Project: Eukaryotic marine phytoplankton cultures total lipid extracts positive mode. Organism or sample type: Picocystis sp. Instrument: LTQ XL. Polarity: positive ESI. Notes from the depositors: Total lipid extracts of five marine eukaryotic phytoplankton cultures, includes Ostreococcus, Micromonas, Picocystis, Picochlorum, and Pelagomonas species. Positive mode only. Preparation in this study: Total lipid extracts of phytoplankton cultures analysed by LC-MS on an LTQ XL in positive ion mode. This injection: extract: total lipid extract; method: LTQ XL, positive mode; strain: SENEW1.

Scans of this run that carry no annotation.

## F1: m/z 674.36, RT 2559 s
# MZ	INTENSITY %
184.005	100
185.080	8
396.130	3
490.807	4
491.415	5
492.308	3
500.346	2
536.695	6
538.714	5
546.701	4
554.759	2
556.608	2
604.780	10
605.732	3
606.744	5
613.465	4
614.347	22
615.292	72
616.384	20
650.487	4
655.646	2
657.105	2

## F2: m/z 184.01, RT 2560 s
# MZ	INTENSITY %
86.045	100
86.944	2
124.937	20
126.129	1
166.011	8

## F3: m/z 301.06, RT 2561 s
# MZ	INTENSITY %
153.168	3
170.964	100
189.019	82
189.956	15

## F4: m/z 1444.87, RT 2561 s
# MZ	INTENSITY %
761.336	7
1023.893	11
1170.353	10
1351.335	8
1377.679	18
1379.507	8
1384.809	8
1387.513	11
1391.618	27
1396.632	15
1399.075	8
1402.072	26
1404.349	15
1407.647	7
1414.791	100
1421.197	28
1423.281	12
1425.727	11
1426.722	7
1427.766	11
1429.341	16
1430.568	8

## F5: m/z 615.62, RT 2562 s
# MZ	INTENSITY %
199.206	10
221.015	16
243.018	9
265.074	11
317.749	10
341.170	14
355.783	25
385.165	15
399.658	14
421.446	17
472.468	21
478.705	14
480.746	100
481.472	22
488.685	10
546.637	18
563.000	25
584.881	20
591.226	11
597.312	16
598.225	23
606.776	34

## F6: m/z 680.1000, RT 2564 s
# MZ	INTENSITY %
408.766	2
496.802	2
542.745	7
544.763	8
552.692	3
607.395	2
610.787	6
611.614	4
612.756	8
619.140	8
620.171	5
622.510	3
623.320	4
624.323	2
633.757	4
634.888	2
648.541	2
656.078	2
660.378	3
661.308	11
662.855	27
663.478	100

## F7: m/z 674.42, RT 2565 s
# MZ	INTENSITY %
184.068	100
184.996	6
414.182	3
491.263	11
492.330	4
536.747	8
538.001	4
538.721	6
546.722	2
604.771	10
605.764	2
606.672	8
613.535	5
614.489	21
615.328	51
616.291	15
627.696	2
628.562	3
655.265	5
656.436	3
661.474	2
664.055	3

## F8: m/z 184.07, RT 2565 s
# MZ	INTENSITY %
60.039	18
85.972	100
125.002	26

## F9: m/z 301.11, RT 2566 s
# MZ	INTENSITY %
170.948	100
171.951	8
188.989	93
190.011	12
273.973	1

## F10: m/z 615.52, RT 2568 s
# MZ	INTENSITY %
221.167	15
252.210	10
265.132	18
295.738	20
309.173	11
341.248	19
357.063	10
359.121	11
378.333	10
385.103	20
472.014	15
478.826	24
480.707	100
481.323	31
488.817	10
546.671	35
562.962	33
584.850	20
591.225	11
597.071	29
598.262	29
606.812	24

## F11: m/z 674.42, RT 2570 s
# MZ	INTENSITY %
184.042	100
185.063	7
491.299	5
492.414	3
500.387	3
536.714	8
538.116	3
538.904	2
546.755	2
556.923	2
558.529	2
604.664	7
605.710	4
606.708	4
614.271	17
615.357	49
616.346	12
626.688	4
627.593	2
628.707	4
655.499	3
657.630	2

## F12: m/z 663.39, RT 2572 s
# MZ	INTENSITY %
495.308	4
526.911	1
551.192	39
552.311	8
593.647	1
594.684	2
607.289	100
608.242	18
616.613	1
645.053	1

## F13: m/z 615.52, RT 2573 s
# MZ	INTENSITY %
177.019	14
221.077	27
264.995	15
355.996	24
377.888	50
385.206	19
421.838	25
465.807	13
472.394	30
478.689	34
480.699	100
481.324	43
532.022	13
546.636	32
547.651	19
557.426	14
562.791	15
568.876	19
585.087	36
596.980	24
598.109	37
606.711	39

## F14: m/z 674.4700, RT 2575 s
# MZ	INTENSITY %
183.973	100
185.119	7
491.302	6
492.310	3
536.627	3
538.678	6
546.714	3
548.707	4
556.904	3
604.591	9
605.591	7
606.670	10
613.336	3
614.321	20
615.355	34
616.445	10
627.840	6
628.776	3
638.590	3
655.454	5
656.434	3
657.163	3

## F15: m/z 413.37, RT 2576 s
# MZ	INTENSITY %
170.973	10
184.044	2
188.942	9
226.924	1
276.757	1
298.995	1
301.071	100
302.187	18
344.853	6
352.760	4
354.915	2
395.106	2

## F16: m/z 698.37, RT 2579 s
# MZ	INTENSITY %
513.447	8
514.443	36
515.484	24
516.604	15
561.664	12
562.765	21
571.838	8
572.758	10
580.764	6
628.709	15
629.865	18
630.788	32
637.165	14
638.296	100
639.289	69
640.275	13
651.566	6
652.861	11
674.419	13
679.544	9
680.402	31
681.206	20

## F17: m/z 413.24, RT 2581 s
# MZ	INTENSITY %
170.917	10
184.050	1
188.994	10
216.902	2
226.947	1
298.940	2
301.101	100
302.091	15
343.962	1
344.820	7
353.004	3
354.897	2
366.915	2
395.340	1
396.223	1

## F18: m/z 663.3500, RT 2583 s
# MZ	INTENSITY %
495.263	4
526.782	1
551.190	39
552.306	6
593.856	1
594.787	3
607.251	100
608.325	12
646.361	1

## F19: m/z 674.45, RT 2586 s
# MZ	INTENSITY %
184.063	100
185.113	9
491.448	5
492.771	6
536.664	17
538.720	9
544.792	5
546.688	8
604.642	21
605.641	6
606.750	15
613.705	7
614.392	20
615.316	32
616.365	8
627.860	7
650.314	6
655.692	6
656.570	6
657.285	5
664.768	6
665.684	5

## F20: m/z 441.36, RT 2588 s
# MZ	INTENSITY %
256.824	5
258.885	7
304.981	8
315.194	100
316.241	12
321.854	6
322.829	10
326.870	15
372.736	51
374.000	6
380.289	11
380.988	18
382.669	24
383.877	28
385.009	9
394.914	18
398.228	21
399.277	7
412.241	35
413.206	12
423.149	17
424.066	11

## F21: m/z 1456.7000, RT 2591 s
# MZ	INTENSITY %
439.270	24
1068.648	26
1083.565	36
1204.716	37
1252.330	45
1264.261	25
1300.716	30
1318.542	31
1330.514	55
1334.434	32
1352.462	29
1383.062	100
1386.417	29
1420.032	82
1422.564	68
1428.688	40
1429.734	47
1431.788	66
1433.533	42
1436.329	38
1437.408	37
1439.664	25

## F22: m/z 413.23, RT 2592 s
# MZ	INTENSITY %
170.944	9
184.031	1
189.050	11
216.945	2
218.816	1
226.866	2
275.733	1
298.972	1
301.070	100
302.104	16
343.697	1
344.826	5
352.924	2
395.188	1

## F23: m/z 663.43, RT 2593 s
# MZ	INTENSITY %
495.229	4
496.353	1
526.733	1
551.223	44
552.220	10
593.916	2
594.774	4
607.282	100
608.286	20
616.803	3
644.904	2

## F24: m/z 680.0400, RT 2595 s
# MZ	INTENSITY %
408.790	13
430.779	4
476.881	5
497.031	5
542.700	6
544.026	7
544.826	21
564.275	5
564.897	6
567.155	5
610.717	17
611.773	5
612.740	25
619.234	14
620.466	7
621.301	9
622.917	13
632.941	6
633.782	5
661.488	17
662.765	30
663.420	100

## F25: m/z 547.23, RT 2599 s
# MZ	INTENSITY %
175.063	7
177.074	100
219.012	7
221.087	58
223.235	10
239.168	10
265.152	45
267.173	9
283.172	19
309.101	60
327.145	28
353.135	46
371.349	9
397.188	10
415.218	21
441.278	31
459.245	58
479.024	6
488.360	12
503.329	79
504.232	7
529.066	25

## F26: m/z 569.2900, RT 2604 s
# MZ	INTENSITY %
272.861	9
318.964	17
319.951	4
386.846	100
387.933	19
432.675	4
433.861	1
452.881	2
454.798	2
457.308	1
496.947	10
497.801	3
499.482	4
500.754	10
501.689	5
507.434	1
508.970	2
521.841	2
522.826	4
525.325	2
551.078	3
559.824	26

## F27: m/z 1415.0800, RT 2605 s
# MZ	INTENSITY %
785.595	16
1071.117	27
1143.469	19
1162.418	18
1171.949	37
1175.399	47
1210.149	21
1257.711	15
1278.265	27
1279.078	17
1287.649	46
1291.833	18
1294.645	17
1315.954	61
1345.397	100
1350.180	14
1361.114	20
1377.230	16
1378.748	42
1379.942	31
1386.701	14
1393.859	16

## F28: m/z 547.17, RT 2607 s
# MZ	INTENSITY %
175.008	13
176.952	100
219.142	11
221.075	43
223.110	12
265.007	54
266.987	8
283.161	7
309.196	39
353.247	30
355.288	20
371.252	22
397.332	21
415.242	25
441.056	21
459.256	63
477.997	13
478.780	8
486.789	7
487.817	10
503.174	80
529.339	12

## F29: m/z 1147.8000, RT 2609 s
# MZ	INTENSITY %
410.856	12
658.279	11
876.834	18
896.459	12
917.802	16
943.960	12
953.759	11
964.668	44
965.635	11
1011.210	30
1020.709	12
1027.335	12
1057.336	16
1078.393	100
1100.566	11
1111.477	14
1112.699	20
1114.145	45
1117.329	20
1126.707	20
1128.721	34
1132.595	14

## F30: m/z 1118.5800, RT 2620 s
# MZ	INTENSITY %
335.053	5
353.184	5
441.107	5
475.290	4
485.155	9
572.551	6
705.093	4
752.682	5
821.290	6
867.556	6
868.572	7
934.648	16
935.711	21
936.694	13
981.898	8
1027.288	4
1048.470	8
1049.642	8
1057.309	6
1072.359	5
1083.069	4
1101.338	100
